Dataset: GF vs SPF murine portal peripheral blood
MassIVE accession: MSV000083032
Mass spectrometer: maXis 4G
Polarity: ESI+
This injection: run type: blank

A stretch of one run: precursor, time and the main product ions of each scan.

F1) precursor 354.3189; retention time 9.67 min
```
75.026 = 13
83.087 = 14
94.034 = 12
98.048 = 14
99.064 = 13
113.081 = 15
118.081 = 14
191.001 = 14
313.293 = 46
331.305 = 100
```

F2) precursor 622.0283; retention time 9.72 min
```
184.073 = 15
212.912 = 5
228.910 = 4
245.940 = 4
248.917 = 5
267.938 = 5
290.928 = 5
477.989 = 5
540.004 = 13
622.028 = 100
```

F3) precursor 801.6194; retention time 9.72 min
```
125.001 = 6
146.981 = 8
184.074 = 100
185.082 = 4
797.582 = 3
798.615 = 3
801.623 = 7
```

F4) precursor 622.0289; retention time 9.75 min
```
184.074 = 12
210.917 = 2
212.920 = 2
230.934 = 2
245.934 = 2
254.931 = 2
393.966 = 3
477.984 = 2
539.999 = 6
622.031 = 100
```

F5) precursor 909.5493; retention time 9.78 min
```
184.076 = 69
283.017 = 100
341.299 = 55
524.073 = 20
575.509 = 19
649.511 = 46
808.589 = 30
888.785 = 19
906.560 = 21
909.547 = 66
```

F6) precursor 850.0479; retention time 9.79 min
```
184.073 = 51
243.039 = 7
502.318 = 6
502.347 = 8
675.975 = 12
808.000 = 100
809.003 = 17
847.516 = 9
848.522 = 10
850.039 = 19
```

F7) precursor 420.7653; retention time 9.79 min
```
86.099 = 79
125.002 = 51
163.017 = 43
174.993 = 43
184.074 = 100
339.213 = 56
347.189 = 46
355.209 = 43
361.186 = 85
411.777 = 43
```

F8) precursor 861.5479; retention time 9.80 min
```
125.000 = 19
146.983 = 21
162.946 = 21
184.073 = 100
222.156 = 17
502.329 = 26
601.518 = 83
602.514 = 38
603.530 = 38
806.550 = 20
```

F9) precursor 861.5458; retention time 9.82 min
```
83.085 = 11
86.096 = 16
184.076 = 100
337.202 = 12
359.170 = 10
528.351 = 12
601.520 = 59
602.514 = 11
603.532 = 38
858.501 = 14
```

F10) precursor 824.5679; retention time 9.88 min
```
86.099 = 7
125.000 = 5
146.982 = 7
163.014 = 6
184.074 = 100
185.076 = 13
327.279 = 5
722.500 = 6
822.612 = 7
824.576 = 17
```

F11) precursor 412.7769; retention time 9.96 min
```
86.098 = 22
163.019 = 16
319.195 = 32
337.206 = 100
338.211 = 20
345.211 = 49
346.210 = 14
355.218 = 23
363.215 = 19
412.774 = 16
```

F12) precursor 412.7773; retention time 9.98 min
```
86.098 = 44
198.968 = 14
319.194 = 28
337.208 = 100
338.213 = 36
339.225 = 12
345.211 = 66
346.206 = 15
363.223 = 29
412.781 = 15
```

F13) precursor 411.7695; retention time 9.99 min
```
86.096 = 13
125.000 = 14
163.016 = 16
167.038 = 17
184.077 = 20
319.196 = 33
337.207 = 100
338.215 = 21
345.214 = 35
363.223 = 22
```

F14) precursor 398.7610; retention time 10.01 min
```
163.006 = 13
169.877 = 13
184.073 = 33
319.196 = 46
320.192 = 14
331.220 = 22
337.205 = 100
338.210 = 19
355.218 = 22
379.310 = 17
```

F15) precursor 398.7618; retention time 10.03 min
```
86.097 = 32
209.082 = 16
214.964 = 12
216.986 = 14
295.125 = 13
295.192 = 21
319.190 = 41
331.213 = 13
337.206 = 100
338.207 = 37
```

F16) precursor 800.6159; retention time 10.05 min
```
125.001 = 6
184.074 = 100
185.077 = 4
796.585 = 8
797.585 = 9
798.586 = 3
800.615 = 19
```

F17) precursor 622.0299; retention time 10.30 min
```
124.999 = 6
184.074 = 22
227.931 = 10
229.924 = 9
246.920 = 6
269.941 = 6
455.990 = 5
477.982 = 6
540.004 = 8
622.029 = 100
```

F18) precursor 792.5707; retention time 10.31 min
```
86.097 = 4
125.001 = 8
184.074 = 100
185.078 = 16
186.078 = 9
788.607 = 20
789.614 = 10
790.623 = 4
```

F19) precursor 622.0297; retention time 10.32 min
```
182.972 = 9
184.077 = 11
227.931 = 9
245.940 = 5
246.919 = 8
393.970 = 4
475.997 = 5
477.994 = 5
540.003 = 12
622.032 = 100
```

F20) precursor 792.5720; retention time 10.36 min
```
86.097 = 4
125.000 = 8
184.074 = 100
185.077 = 12
186.078 = 8
788.611 = 19
789.618 = 11
790.619 = 4
```

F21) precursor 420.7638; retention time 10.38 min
```
123.042 = 18
125.002 = 44
163.018 = 31
229.036 = 27
269.092 = 22
282.044 = 19
333.173 = 29
335.160 = 100
337.166 = 20
361.184 = 22
```

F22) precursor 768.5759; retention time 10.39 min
```
86.096 = 4
124.998 = 7
184.074 = 100
185.078 = 8
627.529 = 5
628.539 = 3
```

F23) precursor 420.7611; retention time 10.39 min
```
125.000 = 32
156.979 = 22
181.028 = 23
184.073 = 22
213.913 = 25
335.162 = 100
336.167 = 33
338.174 = 33
352.187 = 25
359.180 = 34
```

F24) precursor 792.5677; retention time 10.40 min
```
86.097 = 3
125.001 = 8
184.074 = 100
185.078 = 17
186.078 = 7
788.608 = 21
789.613 = 11
790.616 = 4
```

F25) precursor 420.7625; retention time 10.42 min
```
86.095 = 35
125.001 = 50
153.977 = 26
184.077 = 36
333.149 = 30
335.163 = 100
336.168 = 42
337.170 = 53
341.181 = 27
361.181 = 35
```

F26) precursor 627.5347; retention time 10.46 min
```
85.103 = 20
95.086 = 15
180.958 = 14
181.085 = 25
184.071 = 38
267.273 = 14
341.302 = 20
353.026 = 17
624.394 = 16
627.530 = 100
```

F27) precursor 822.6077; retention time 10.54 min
```
86.100 = 6
125.000 = 11
146.982 = 5
184.074 = 100
185.080 = 5
820.532 = 4
820.604 = 8
```

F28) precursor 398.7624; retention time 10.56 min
```
112.993 = 20
124.997 = 20
264.270 = 24
271.144 = 16
295.158 = 16
320.195 = 15
337.207 = 100
339.204 = 16
357.255 = 27
361.315 = 15
```

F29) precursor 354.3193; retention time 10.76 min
```
75.026 = 16
78.006 = 12
93.040 = 15
113.079 = 18
147.083 = 36
313.291 = 20
331.302 = 100
332.313 = 17
349.310 = 25
354.317 = 48
```

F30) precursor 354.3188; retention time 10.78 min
```
75.029 = 21
77.008 = 26
99.063 = 22
117.072 = 22
147.084 = 12
313.292 = 24
331.303 = 100
332.312 = 29
349.311 = 15
354.323 = 40
```
